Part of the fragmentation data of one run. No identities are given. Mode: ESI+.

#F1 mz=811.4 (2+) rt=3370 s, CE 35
strong (>30%): 680.1 736.6
medium (5-30%): 665.8 666.6 681.0 722.6 737.5 788.1 788.9 794.0 801.7 1065.5 1066.5 1164.5 1165.5 1222.5
weak (<5%): 308.3 723.5 727.6 728.5 789.7 793.4 994.4 995.5 1166.5 1221.5 1223.6

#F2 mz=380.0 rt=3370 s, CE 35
strong (>30%): 311.9
weak (<5%): 310.0

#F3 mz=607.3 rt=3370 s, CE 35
strong (>30%): 395.2
medium (5-30%): 363.2 396.2
weak (<5%): 575.1

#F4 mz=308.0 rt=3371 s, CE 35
strong (>30%): 244.0 265.9 280.0
medium (5-30%): 175.1 202.1 208.1 209.1 245.1
weak (<5%): 180.2 216.0 238.0

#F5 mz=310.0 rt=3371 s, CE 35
strong (>30%): 246.1 267.9 281.9
medium (5-30%): 177.0 202.1 204.0 209.2 244.1 245.1 247.1
weak (<5%): 175.0 180.2 208.2 210.1 211.2 240.0

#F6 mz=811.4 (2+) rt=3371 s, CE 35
strong (>30%): 680.1 736.4 737.0
medium (5-30%): 666.1 680.9 722.7 723.4 728.1 788.2 788.9 793.2 794.0 801.8 1065.3 1066.4 1164.5 1165.5 1166.5 1221.5 1222.5
weak (<5%): 308.1 456.2 667.0 737.9 802.5 994.4 995.5 1067.4

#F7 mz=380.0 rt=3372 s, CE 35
strong (>30%): 312.1
medium (5-30%): 311.4

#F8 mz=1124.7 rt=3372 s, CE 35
strong (>30%): 1065.6 1066.6
medium (5-30%): 995.6 1105.6 1106.6
weak (<5%): 864.6 994.5 1037.7 1038.7 1095.6 1096.6

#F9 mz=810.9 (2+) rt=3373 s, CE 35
strong (>30%): 679.8 680.4 736.3 736.9
medium (5-30%): 666.0 722.4 723.1 727.7 788.0 792.8 793.6 801.6 994.5 1065.4 1066.4 1164.5 1165.6 1221.5 1222.5
weak (<5%): 308.1 421.2 439.1 456.2 538.3 666.9 671.0 788.9 1166.6

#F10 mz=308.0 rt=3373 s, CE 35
strong (>30%): 244.0 265.9 280.0
medium (5-30%): 175.1 202.0 208.1 209.2 245.1
weak (<5%): 180.2 216.1 223.1 238.1

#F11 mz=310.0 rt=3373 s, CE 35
strong (>30%): 244.0 246.0 268.0 282.1
medium (5-30%): 177.1 202.0 204.0 208.1 209.1 245.0 247.1 281.3
weak (<5%): 175.0 180.2 210.1 211.1 225.0 240.0

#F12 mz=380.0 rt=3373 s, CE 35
strong (>30%): 311.9

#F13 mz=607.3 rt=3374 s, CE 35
strong (>30%): 395.2
medium (5-30%): 363.2 396.3
weak (<5%): 575.2

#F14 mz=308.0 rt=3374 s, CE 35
strong (>30%): 244.1 265.9 280.0
medium (5-30%): 175.0 202.0 208.1 209.2 245.1
weak (<5%): 180.2 216.1 238.0

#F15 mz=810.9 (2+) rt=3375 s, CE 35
strong (>30%): 680.0 736.5
medium (5-30%): 666.0 680.9 722.6 727.7 737.4 788.1 793.6 1065.4 1164.5 1165.5 1221.6
weak (<5%): 308.2 456.2 555.4 609.3 666.8 728.5 792.8 801.5 994.3 995.4 1066.4 1166.5 1222.5 1223.4

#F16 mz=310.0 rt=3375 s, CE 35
strong (>30%): 244.1 246.1 267.9 281.9
medium (5-30%): 177.1 202.0 204.1 209.2 245.3 247.1
weak (<5%): 175.0 180.2 203.2 208.2 210.2 211.2 240.0

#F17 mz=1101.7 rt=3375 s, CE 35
strong (>30%): 647.3 665.2 1083.6
medium (5-30%): 339.2 485.2 486.2 607.3 891.5 892.5 970.4 988.4 1043.4
weak (<5%): 372.3 391.2 456.0 504.2 514.3 536.2 598.2 619.3 632.3 745.3 873.3 1073.2

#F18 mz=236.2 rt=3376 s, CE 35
strong (>30%): 86.2 87.3

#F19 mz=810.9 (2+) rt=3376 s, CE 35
strong (>30%): 680.0 736.5
medium (5-30%): 665.9 722.5 737.4 788.0 793.3 1065.4 1164.5 1165.5 1221.6 1222.6
weak (<5%): 308.1 680.9 727.7 788.9 801.4 802.1 994.4 995.3 1066.4 1166.6

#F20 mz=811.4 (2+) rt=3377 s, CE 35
strong (>30%): 680.2 736.4 737.0
medium (5-30%): 666.3 681.0 722.4 723.1 737.9 788.3 793.5 1066.5 1164.5 1165.5 1221.5 1222.5
weak (<5%): 308.1 555.3 728.0 780.4 789.5 794.5 801.6 995.4 1065.5 1067.5 1166.5 1223.6

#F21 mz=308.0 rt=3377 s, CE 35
strong (>30%): 244.1 266.0 280.0
medium (5-30%): 175.0 202.1 208.1 209.1 245.1
weak (<5%): 180.2 238.0

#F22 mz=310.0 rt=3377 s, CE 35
strong (>30%): 244.1 246.0 268.0 281.9
medium (5-30%): 202.0 204.0 209.1 245.2 247.0
weak (<5%): 175.1 177.1 208.1 210.1 211.2 240.1 267.1

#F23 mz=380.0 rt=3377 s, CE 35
strong (>30%): 311.2 312.0
medium (5-30%): 310.0

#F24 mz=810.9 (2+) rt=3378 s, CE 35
strong (>30%): 680.0 736.5
medium (5-30%): 665.9 666.5 722.5 788.1 793.1 1065.4 1164.5 1165.5 1221.5
weak (<5%): 308.2 538.2 671.1 681.0 727.4 728.0 737.4 793.9 801.7 994.5 1066.4 1222.5

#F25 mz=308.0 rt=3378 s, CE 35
strong (>30%): 244.1 265.9 280.0
medium (5-30%): 175.0 202.0 208.2 209.2 245.1
weak (<5%): 180.2 223.0 238.0

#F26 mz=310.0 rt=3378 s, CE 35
strong (>30%): 244.0 246.1 267.9 282.0
medium (5-30%): 177.1 202.0 204.1 208.1 209.1 245.2 247.1 281.2
weak (<5%): 175.1 180.0 203.2 210.1 211.1 225.0 240.1

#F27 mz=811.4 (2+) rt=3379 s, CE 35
strong (>30%): 680.1 736.6
medium (5-30%): 666.1 680.8 722.6 737.4 788.1 788.9 793.1 802.0 1065.4 1164.5 1165.5 1221.6 1222.5
weak (<5%): 308.3 456.2 666.9 723.5 727.6 728.3 793.8 794.4 801.2 994.4 995.5 1066.5 1166.5

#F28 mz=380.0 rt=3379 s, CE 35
strong (>30%): 312.0
medium (5-30%): 311.4

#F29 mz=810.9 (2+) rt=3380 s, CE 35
strong (>30%): 680.0 736.3 736.9 788.0
medium (5-30%): 666.1 680.9 722.4 723.0 727.6 793.2 801.6 994.5 1065.4 1066.5 1164.5 1165.5 1221.5 1222.6
weak (<5%): 308.2 456.2 538.2 555.4 728.4 764.1 788.8 793.9 995.4 1166.6

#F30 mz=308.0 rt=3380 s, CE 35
strong (>30%): 244.1 265.9 280.0
medium (5-30%): 175.0 202.1 208.1 209.2 245.1
weak (<5%): 180.1 216.0 238.1

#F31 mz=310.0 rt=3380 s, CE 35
strong (>30%): 244.1 246.0 267.9 282.1
medium (5-30%): 177.0 202.0 204.0 208.1 209.2 245.1 247.1 281.1
weak (<5%): 175.0 210.1 211.2 218.1 225.0

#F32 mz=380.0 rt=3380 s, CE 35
strong (>30%): 311.9
medium (5-30%): 310.0 311.0

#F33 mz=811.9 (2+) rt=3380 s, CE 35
strong (>30%): 680.9 736.8 737.5
medium (5-30%): 666.2 667.0 680.2 722.8 723.5 728.2 788.9 794.1 1066.5 1067.5 1164.6 1165.5 1166.5 1223.6
weak (<5%): 308.2 671.9 728.9 780.3 802.7 995.4 996.4 1065.5 1167.6 1221.6 1222.6

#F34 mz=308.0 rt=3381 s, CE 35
strong (>30%): 244.1 266.0 280.1
medium (5-30%): 175.1 202.0 208.1 209.2 245.0
weak (<5%): 180.2 216.1 238.0

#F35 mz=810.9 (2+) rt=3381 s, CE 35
strong (>30%): 679.8 680.4 736.3 736.9
medium (5-30%): 666.0 722.3 723.0 727.7 787.8 788.6 793.2 994.4 1065.4 1066.5 1164.5 1165.5 1221.5 1222.5
weak (<5%): 308.2 456.2 609.3 626.2 671.6 728.4 794.0 801.9 1166.5 1358.7

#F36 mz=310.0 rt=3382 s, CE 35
strong (>30%): 244.1 246.1 267.9 282.1
medium (5-30%): 177.1 202.0 204.0 208.2 209.2 245.1 247.1 281.2
weak (<5%): 175.1 180.1 203.1 210.1 211.2 225.0 239.9

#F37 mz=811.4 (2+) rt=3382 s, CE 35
strong (>30%): 680.1 736.6
medium (5-30%): 666.1 681.0 722.6 727.9 737.5 788.2 789.0 793.8 801.7 1065.4 1066.5 1164.5 1165.5 1166.6 1221.5 1222.4
weak (<5%): 308.3 456.2 538.3 666.9 723.5 736.0 792.9 994.4 995.4 1223.6

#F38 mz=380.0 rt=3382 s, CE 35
strong (>30%): 312.0
medium (5-30%): 311.4

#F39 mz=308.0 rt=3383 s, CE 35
strong (>30%): 244.0 266.0 280.0
medium (5-30%): 175.0 202.0 208.1 209.2 245.1
weak (<5%): 180.2 223.1 238.0

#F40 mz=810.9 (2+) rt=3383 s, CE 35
strong (>30%): 680.0 736.3 737.0
medium (5-30%): 666.0 680.9 722.3 723.1 727.8 788.1 788.9 793.1 801.5 994.4 1065.4 1066.6 1164.6 1165.6 1221.6 1222.5
weak (<5%): 308.3 456.2 657.9 666.9 671.1 729.0 794.0 995.5 1166.7

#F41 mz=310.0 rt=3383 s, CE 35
strong (>30%): 244.0 246.0 268.0 282.0
medium (5-30%): 175.0 177.1 202.0 204.1 208.2 209.2 245.2 247.1 281.2
weak (<5%): 180.1 203.0 210.1 211.1 224.9

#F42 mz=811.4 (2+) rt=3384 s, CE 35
strong (>30%): 680.1 736.7
medium (5-30%): 665.8 666.5 722.7 788.1 793.1 1065.4 1164.5 1165.5 1221.6
weak (<5%): 308.3 681.0 723.6 727.7 788.9 794.0 801.6 994.4 1066.5 1166.6 1222.5

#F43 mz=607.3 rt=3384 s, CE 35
strong (>30%): 395.2
medium (5-30%): 363.2 396.3
weak (<5%): 575.3

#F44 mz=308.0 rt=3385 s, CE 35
strong (>30%): 244.1 265.9 280.0
medium (5-30%): 175.1 202.0 208.1 209.1 245.1
weak (<5%): 180.3 216.2 223.1 238.1

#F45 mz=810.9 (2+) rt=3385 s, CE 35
strong (>30%): 680.0 736.3 736.9 788.1 1164.5
medium (5-30%): 666.0 680.9 722.6 727.6 793.5 994.4 1065.4 1066.5 1165.5 1221.5 1222.5
weak (<5%): 308.2 456.1 538.3 555.3 626.2 671.4 728.4 789.0 792.8 801.5 995.5 1358.7

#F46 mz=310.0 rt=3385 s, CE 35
strong (>30%): 246.1 268.1 281.9
medium (5-30%): 177.1 202.0 204.2 208.2 209.1 244.1 245.1 247.2 267.4
weak (<5%): 175.1 180.2 203.6 210.1 211.1 225.1 240.1

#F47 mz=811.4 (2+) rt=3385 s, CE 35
strong (>30%): 680.1 736.6
medium (5-30%): 666.4 681.0 722.6 737.4 787.7 788.5 793.1 1164.5 1165.5
weak (<5%): 308.2 665.8 723.4 727.7 728.5 794.0 801.8 994.3 995.4 1065.3 1066.5 1166.5 1221.6 1222.6

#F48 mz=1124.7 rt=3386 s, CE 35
strong (>30%): 1065.6 1066.6
medium (5-30%): 995.6 1105.6 1106.6
weak (<5%): 994.5 1038.6 1096.7

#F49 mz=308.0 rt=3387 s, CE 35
strong (>30%): 244.1 266.0 280.0
medium (5-30%): 175.1 202.0 208.1 209.1 245.1
weak (<5%): 180.2 215.9 238.0

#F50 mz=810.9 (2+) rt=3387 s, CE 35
strong (>30%): 679.7 736.5
medium (5-30%): 666.0 680.4 722.6 727.5 737.3 787.7 788.4 793.2 1065.4 1164.6 1165.5 1221.5
weak (<5%): 439.2 538.0 681.6 723.3 793.9 801.5 994.4 1066.4 1222.5

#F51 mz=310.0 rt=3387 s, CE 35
strong (>30%): 246.0 267.9 282.0
medium (5-30%): 177.1 202.0 204.1 209.1 244.1 245.2 247.1 280.9
weak (<5%): 175.1 180.1 203.3 208.2 210.1 211.1 225.0 240.0

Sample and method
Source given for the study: Arabidopsis thaliana
Acquired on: LTQ-FT (Thermo Fisher Scientific)
Run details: genotype: wild-type; organism: Arabidopsis thaliana; isolate: KDRI2022_SE20_AT0001; tissue: leaf
Dataset: Arabidopsis thaliana leaf metabolite analysis for a software test
